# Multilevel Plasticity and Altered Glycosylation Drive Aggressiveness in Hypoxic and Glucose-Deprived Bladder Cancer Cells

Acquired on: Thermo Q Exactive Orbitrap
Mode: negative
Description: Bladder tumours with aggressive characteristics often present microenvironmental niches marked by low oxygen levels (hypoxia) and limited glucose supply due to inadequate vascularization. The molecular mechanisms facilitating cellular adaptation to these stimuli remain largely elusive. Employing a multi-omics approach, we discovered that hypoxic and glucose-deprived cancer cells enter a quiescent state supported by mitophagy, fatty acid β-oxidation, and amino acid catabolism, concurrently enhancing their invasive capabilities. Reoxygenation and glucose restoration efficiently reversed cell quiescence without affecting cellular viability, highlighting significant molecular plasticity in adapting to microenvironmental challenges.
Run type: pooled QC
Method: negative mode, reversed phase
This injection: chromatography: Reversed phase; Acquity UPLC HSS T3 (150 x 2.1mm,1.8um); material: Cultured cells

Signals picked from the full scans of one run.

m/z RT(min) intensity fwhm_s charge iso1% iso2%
198.908 0.90 6.8e5 13 - - -
377.994 0.90 5.6e5 7 - - -
222.842 0.90 5.2e5 22 - - -
206.870 0.90 3.9e5 8 - - -
348.962 0.90 3.3e5 10 - - -
254.872 0.90 2.7e5 14 - - -
208.867 0.90 2.1e5 15 - - -
175.873 0.90 2.0e5 6 - - -
202.900 0.90 1.6e5 14 - - -
579.029 0.90 1.6e5 15 - - -
192.881 0.90 1.5e5 9 - - -
410.802 0.90 1.2e5 15 - - -
113.024 0.90 1.1e5 410 - - -
338.855 0.92 6.5e5 9 - - -
143.901 0.92 6.1e5 5 - - -
306.806 0.92 5.7e5 14 - - -
276.866 0.92 5.7e5 12 - - -
290.843 0.92 5.7e5 16 - - -
222.833 0.92 5.5e5 12 - - -
306.816 0.92 5.4e5 20 - - -
244.815 0.92 5.3e5 18 - - -
217.909 0.92 5.3e5 9 - - -
256.839 0.92 4.6e5 5 - - -
228.843 0.92 4.5e5 10 - - -
268.862 0.92 4.2e5 15 - - -
338.865 0.92 4.1e5 13 - - -
286.831 0.92 4.1e5 12 - - -
224.830 0.92 3.9e5 10 - - -
206.860 0.92 3.7e5 16 - - -
226.862 0.92 3.6e5 6 - - -
197.780 0.92 3.2e5 24 - - -
456.821 0.92 3.2e5 9 - - -
170.883 0.92 3.2e5 16 - - -
290.834 0.92 3.2e5 14 - - -
246.812 0.92 3.2e5 22 - - -
330.862 0.92 3.0e5 11 - - -
434.847 0.92 3.0e5 7 - - -
268.852 0.92 2.9e5 12 - - -
406.067 0.92 2.9e5 7 - - -
234.881 0.92 2.6e5 10 - - -
208.858 0.92 2.6e5 14 - - -
185.859 0.92 2.6e5 18 - - -
308.803 0.92 2.4e5 14 - - -
192.872 0.92 2.4e5 14 - - -
96.948 0.92 2.3e5 14 - - -
96.976 0.92 2.1e5 15 - - -
458.805 0.92 2.0e5 9 - - -
420.083 0.92 1.9e5 5 - - -
330.871 0.92 1.9e5 10 - - -
308.813 0.92 1.9e5 19 - - -
488.756 0.92 1.8e5 6 - - -
472.795 0.92 1.8e5 7 - - -
270.858 0.92 1.8e5 16 - - -
394.827 0.92 1.8e5 14 - - -
350.942 0.92 1.7e5 10 - - -
252.884 0.92 1.7e5 15 - - -
145.050 0.92 1.6e5 14 - - -
154.906 0.92 1.5e5 16 - - -
337.859 0.92 1.3e5 5 - - -
148.980 0.92 1.3e5 9 - - -
243.818 0.92 1.0e5 18 - - -
292.830 0.92 1.0e5 13 - - -
305.819 0.92 9.9e4 18 - - -
456.809 0.94 6.4e5 6 - - -
196.932 0.94 4.9e5 9 - - -
368.807 0.94 4.5e5 11 - - -
125.000 0.94 4.3e5 9 - - -
290.969 0.94 4.3e5 11 - - -
338.845 0.94 4.1e5 12 - - -
565.050 0.94 4.1e5 15 - - -
314.887 0.94 3.9e5 10 - - -
316.863 0.94 3.7e5 9 - - -
96.972 0.94 3.4e5 10 - - -
472.781 0.94 3.3e5 6 - - -
374.816 0.94 3.3e5 12 - - -
187.001 0.94 3.2e5 6 - - -
368.797 0.94 3.2e5 10 - - -
79.956 0.94 3.0e5 12 - - -
142.974 0.94 3.0e5 17 - - -
434.836 0.94 2.9e5 6 - - -
144.909 0.94 2.7e5 5 - - -
195.927 0.94 2.5e5 8 - - -
176.916 0.94 2.3e5 6 - - -
283.837 0.94 2.1e5 11 - - -
354.830 0.94 1.9e5 8 - - -
184.861 0.94 1.7e5 13 - - -
197.823 0.94 1.4e5 20 - - -
322.907 0.94 1.3e5 6 - - -
346.834 0.94 1.2e5 9 - - -
426.765 0.94 1.2e5 8 - - -
399.976 0.94 1.2e5 12 - - -
346.815 0.96 6.9e5 8 - - -
278.881 0.96 6.7e5 11 - - -
346.825 0.96 6.0e5 10 - - -
270.830 0.96 5.3e5 10 - - -
248.848 0.96 4.4e5 11 - - -
316.873 0.96 3.0e5 10 - - -
352.825 0.96 2.9e5 9 - - -
294.853 0.96 2.7e5 8 - - -
338.836 0.96 2.5e5 8 - - -
248.857 0.96 2.2e5 14 - - -
130.087 0.96 1.7e5 9 - - -
345.818 0.96 1.7e5 9 - - -
374.806 0.96 1.5e5 9 - - -
390.779 0.96 1.4e5 5 - - -
286.803 0.96 1.3e5 16 - - -
592.738 0.96 1.1e5 5 - - -
278.890 0.98 3.0e5 13 - - -
116.071 0.98 2.1e5 16 - - -
294.863 0.98 1.9e5 13 - - -
200.936 0.98 1.6e5 9 - - -
316.854 0.98 1.3e5 10 - - -
293.856 0.98 1.1e5 16 - - -
262.903 0.98 1.1e5 9 - - -
360.818 0.98 9.3e4 9 - - -
328.789 1.01 2.8e5 14 - - -
218.895 1.01 2.7e5 22 - - -
162.832 1.01 2.2e5 12 - - -
174.947 1.01 1.8e5 13 - - -
300.863 1.01 1.5e5 11 - - -
237.889 1.01 1.4e5 14 - - -
195.827 1.01 1.3e5 20 - - -
354.063 1.01 1.3e5 9 - - -
368.817 1.01 1.2e5 19 - - -
117.018 1.03 5.0e5 10 - - -
118.941 1.03 3.6e5 9 - - -
116.928 1.03 2.5e5 10 - - -
230.840 1.03 2.3e5 20 - - -
258.879 1.03 2.2e5 11 - - -
152.894 1.03 2.0e5 20 - - -
312.816 1.03 1.7e5 15 - - -
259.799 1.03 1.7e5 15 - - -
194.890 1.03 9.1e4 17 - - -
294.816 1.03 7.0e4 5 - - -
159.845 1.05 5.7e5 22 - - -
156.939 1.05 4.7e5 18 - - -
174.905 1.05 4.5e5 19 - - -
160.849 1.05 2.1e5 32 - - -
162.783 1.05 1.2e5 14 - - -
255.234 1.05 1.1e5 8 - - -
130.957 1.05 9.0e4 15 - - -
230.849 1.05 8.0e4 13 - - -
160.851 1.05 7.1e4 9 - - -
306.825 1.05 6.9e4 8 - - -
181.938 1.07 4.6e5 18 - - -
195.802 1.07 4.2e5 11 - - -
186.930 1.07 2.9e5 19 - - -
195.887 1.07 2.3e5 9 - - -
305.808 1.07 2.2e5 22 - - -
257.803 1.07 1.6e5 15 - - -
307.795 1.07 1.1e5 13 - - -
158.935 1.07 9.3e4 14 - - -
287.978 1.07 9.0e4 8 - - -
119.946 1.09 6.0e5 15 - - -
223.822 1.09 3.7e5 17 - - -
121.943 1.09 2.5e5 15 - - -
254.844 1.09 2.2e5 17 - - -
256.823 1.09 2.1e5 23 - - -
160.820 1.09 1.3e5 13 - - -
253.861 1.09 1.2e5 17 - - -
367.799 1.09 1.1e5 18 - - -
130.889 1.09 1.0e5 6 - - -
128.891 1.09 8.6e4 8 - - -
225.819 1.09 7.4e4 9 - - -
181.839 1.11 4.2e5 17 - - -
305.799 1.11 2.6e5 19 - - -
197.775 1.11 1.6e5 20 - - -
140.917 1.11 1.4e5 14 - - -
185.893 1.11 1.3e5 107 - - -
307.805 1.11 9.3e4 15 - - -
155.026 1.11 8.3e4 10 - - -
366.772 1.11 8.0e4 10 - - -
221.825 1.13 5.6e5 26 - - -
165.844 1.13 4.4e5 15 - - -
221.835 1.13 4.4e5 14 - - -
104.953 1.13 2.9e5 15 - - -
247.849 1.13 2.3e5 14 - - -
283.827 1.13 1.9e5 23 - - -
181.947 1.13 1.8e5 39 - - -
238.872 1.13 1.6e5 15 - - -
174.915 1.13 1.2e5 17 - - -
283.817 1.13 1.0e5 20 - - -
322.832 1.13 7.2e4 8 - - -
164.957 1.15 5.5e5 18 - - -
186.865 1.15 5.0e5 52 - - -
211.831 1.15 3.8e5 12 - - -
231.854 1.15 3.0e5 14 - - -
138.920 1.15 1.4e5 15 - - -
299.842 1.15 1.3e5 12 - - -
233.861 1.15 1.1e5 8 - - -
175.849 1.15 1.0e5 12 - - -
256.841 1.15 9.5e4 12 - - -
244.889 1.15 8.6e4 6 - - -
171.889 1.15 8.4e4 9 - - -
184.934 1.18 4.2e5 22 - - -
156.895 1.18 3.2e5 19 - - -
247.840 1.18 2.5e5 22 - - -
203.859 1.18 2.5e5 13 - - -
143.883 1.18 2.2e5 14 - - -
169.907 1.18 1.8e5 44 - - -
213.898 1.18 1.7e5 13 - - -
145.880 1.18 1.5e5 10 - - -
129.867 1.18 1.3e5 22 - - -
185.878 1.18 1.3e5 9 - - -
233.851 1.18 1.2e5 9 - - -
203.869 1.18 1.0e5 5 - - -
281.876 1.18 9.9e4 8 - - -
235.942 1.18 8.1e4 13 - - -
281.838 1.18 7.9e4 12 - - -
313.813 1.18 6.9e4 7 - - -
306.860 1.18 6.3e4 5 - - -
168.949 1.20 6.7e5 15 - - -
154.898 1.20 5.5e5 15 - - -
140.953 1.20 2.7e5 18 - - -
170.946 1.20 2.3e5 55 - - -
195.888 1.20 2.0e5 117 - - -
191.868 1.20 2.0e5 14 - - -
206.840 1.20 1.9e5 15 - - -
264.873 1.20 1.9e5 17 - - -
213.874 1.20 1.5e5 14 - - -
312.740 1.20 1.2e5 9 - - -
142.951 1.20 1.1e5 9 - - -
254.855 1.20 1.1e5 19 - - -
240.879 1.20 9.9e4 5 - - -
159.854 1.20 9.9e4 9 - - -
309.871 1.20 9.7e4 5 - - -
155.867 1.20 9.0e4 19 - - -
198.888 1.20 7.7e4 10 - - -
248.910 1.20 7.1e4 7 - - -
208.942 1.20 5.7e4 8 - - -
91.003 1.22 6.5e5 373 - - -
241.883 1.22 4.3e5 13 - - -
225.898 1.22 3.9e5 10 - - -
241.893 1.22 3.9e5 12 - - -
231.864 1.22 2.7e5 13 - - -
208.837 1.22 2.2e5 15 - - -
219.863 1.22 2.1e5 13 - - -
169.874 1.22 1.7e5 51 - - -
216.899 1.22 1.5e5 25 - - -
314.737 1.22 1.4e5 8 - - -
212.939 1.22 1.3e5 67 - - -
227.895 1.22 1.2e5 35 - - -
232.915 1.22 1.2e5 8 - - -
195.907 1.22 8.8e4 7 - - -
212.929 1.22 8.8e4 7 - - -
281.856 1.22 8.5e4 8 - - -
248.888 1.22 8.4e4 9 - - -
123.877 1.22 8.3e4 10 - - -
153.912 1.22 7.9e4 8 - - -
221.903 1.22 7.1e4 9 - - -
303.785 1.22 7.0e4 8 - - -
207.847 1.22 7.0e4 5 - - -
221.843 1.24 5.1e5 10 - - -
265.852 1.24 5.0e5 46 - - -
199.899 1.24 4.9e5 12 - - -
267.849 1.24 3.5e5 43 - - -
248.901 1.24 1.8e5 74 - - -
123.008 1.24 6.3e4 7 - - -
258.820 1.26 2.0e5 27 - - -
253.828 1.26 1.5e5 27 - - -
261.814 1.26 1.3e5 31 - - -
496.946 1.26 1.2e5 10 - - -
524.941 1.26 1.1e5 8 - - -
75.008 1.26 9.9e4 263 - - -
267.945 1.28 6.2e5 8 - - -
148.043 1.28 5.6e5 4 - - -
187.001 1.28 5.5e5 4 - - -
208.983 1.28 5.3e5 5 - - -
136.028 1.28 4.9e5 4 - - -
263.009 1.28 4.7e5 4 - - -
540.056 1.28 4.5e5 4 - - -
304.080 1.28 4.2e5 4 - - -
217.884 1.28 4.1e5 5 - - -
321.051 1.28 4.0e5 5 - - -
148.980 1.28 3.9e5 6 - - -
444.022 1.28 3.4e5 4 - - -
611.147 1.28 3.3e5 4 - - -
129.019 1.28 3.3e5 5 - - -
457.963 1.28 3.0e5 5 - - -
239.913 1.28 2.9e5 5 - - -
397.971 1.28 2.9e5 4 - - -
289.069 1.28 2.9e5 5 - - -
344.034 1.28 2.8e5 4 - - -
363.037 1.28 2.6e5 8 - - -
171.896 1.28 2.1e5 5 - - -
460.019 1.28 2.0e5 5 - - -
380.001 1.28 1.9e5 5 - - -
275.890 1.28 1.6e5 5 - - -
249.867 1.28 1.1e5 5 - - -
187.952 1.28 9.6e4 5 - - -
134.046 1.28 8.0e4 8 - - -
210.950 1.30 6.1e5 9 - - -
233.947 1.30 5.6e5 6 - - -
241.917 1.30 5.1e5 5 - - -
174.002 1.30 4.7e5 5 - - -
208.954 1.30 3.9e5 9 - - -
342.045 1.30 3.9e5 6 - - -
418.031 1.30 3.9e5 5 - - -
223.918 1.30 3.5e5 6 - - -
169.899 1.30 3.1e5 5 - - -
273.902 1.30 2.9e5 5 - - -
211.894 1.30 2.4e5 6 - - -
144.959 1.30 2.4e5 6 - - -
254.976 1.30 2.1e5 6 - - -
210.959 1.30 2.0e5 5 - - -
240.921 1.30 1.9e5 5 - - -
205.952 1.30 1.8e5 6 - - -
270.945 1.30 1.7e5 6 - - -
166.969 1.30 1.6e5 6 - - -
234.957 1.30 1.6e5 6 - - -
176.925 1.30 1.6e5 5 - - -
198.925 1.30 1.5e5 6 - - -
192.990 1.30 1.4e5 5 - - -
224.928 1.30 1.2e5 9 - - -
225.916 1.30 1.2e5 9 - - -
260.916 1.30 1.1e5 6 - - -
315.835 1.30 1.1e5 26 - - -
390.031 1.30 9.9e4 6 - - -
283.930 1.30 9.5e4 5 - - -
183.877 1.30 9.4e4 22 - - -
194.965 1.30 8.9e4 5 - - -
286.971 1.30 7.8e4 8 - - -
160.851 1.30 7.0e4 6 - - -
149.003 1.33 1.9e5 6 - - -
226.981 1.33 1.5e5 8 - - -
317.832 1.33 7.5e4 19 - - -
219.846 1.35 7.0e5 33 - - -
101.023 1.35 2.4e5 485 - - -
303.085 1.35 1.3e5 5 - - -
71.013 1.35 1.0e5 8 - - -
292.927 1.35 9.5e4 10 - - -
262.913 1.35 6.9e4 23 - - -
224.827 1.37 4.2e5 26 - - -
197.801 1.37 7.4e4 5 - - -
179.842 1.39 5.3e5 20 - - -
206.861 1.39 1.2e5 34 - - -
124.885 1.39 9.5e4 105 - - -
238.872 1.39 8.9e4 24 - - -
171.889 1.39 7.4e4 26 - - -
278.881 1.39 6.8e4 21 - - -
269.846 1.39 6.1e4 23 - - -
222.830 1.41 3.8e5 35 - - -
226.824 1.41 1.4e5 39 - - -
145.880 1.41 9.8e4 25 - - -
223.840 1.41 8.3e4 31 - - -
142.951 1.41 7.3e4 30 - - -
171.871 1.44 1.2e5 68 - - -
168.875 1.44 1.2e5 67 - - -
344.006 1.44 1.1e5 8 - - -
185.878 1.44 7.7e4 25 - - -
198.075 1.46 4.6e5 6 - - -
265.990 1.46 4.4e5 8 - - -
260.046 1.46 4.3e5 8 - - -
255.961 1.46 2.9e5 6 - - -
257.958 1.46 2.1e5 8 - - -
275.011 1.46 1.8e5 8 - - -
392.947 1.46 1.7e5 5 - - -
281.975 1.46 1.6e5 10 - - -
218.067 1.46 1.5e5 5 - - -
250.017 1.46 1.5e5 8 - - -
267.987 1.46 1.4e5 9 - - -
218.062 1.46 1.3e5 8 - - -
244.068 1.46 1.1e5 13 - - -
275.022 1.46 1.1e5 9 - - -
73.028 1.46 1.1e5 5 - - -
293.009 1.46 1.0e5 5 - - -
282.980 1.46 1.0e5 8 - - -
264.068 1.46 9.3e4 5 - - -
279.858 1.46 9.3e4 5 - - -
290.930 1.46 9.1e4 9 - - -
326.973 1.46 9.1e4 8 - - -
187.870 1.46 6.2e4 8 - - -
328.034 1.46 5.7e4 5 - - -
282.085 1.48 6.7e5 6 - - -
335.062 1.48 5.2e5 6 - - -
305.048 1.48 4.9e5 6 - - -
365.052 1.48 4.3e5 6 - - -
206.916 1.48 3.5e5 6 - - -
204.994 1.48 3.3e5 9 - - -
413.005 1.48 3.3e5 5 - - -
365.042 1.48 3.1e5 6 - - -
325.033 1.48 2.9e5 5 - - -
391.940 1.48 2.8e5 6 - - -
312.096 1.48 2.4e5 5 - - -
216.944 1.48 2.3e5 8 - - -
397.033 1.48 2.0e5 5 - - -
411.997 1.48 2.0e5 5 - - -
268.071 1.48 1.7e5 5 - - -
355.049 1.48 1.7e5 5 - - -
402.977 1.48 1.4e5 5 - - -
200.972 1.48 1.3e5 8 - - -
318.062 1.48 1.2e5 5 - - -
99.008 1.48 1.1e5 31 - - -
174.978 1.48 1.1e5 5 - - -
401.968 1.48 1.1e5 5 - - -
134.047 1.48 9.8e4 21 - - -
277.878 1.48 7.3e4 42 - - -
152.035 1.48 5.0e4 9 - - -
229.875 1.50 4.6e5 41 - - -
343.846 1.50 5.4e4 13 - - -
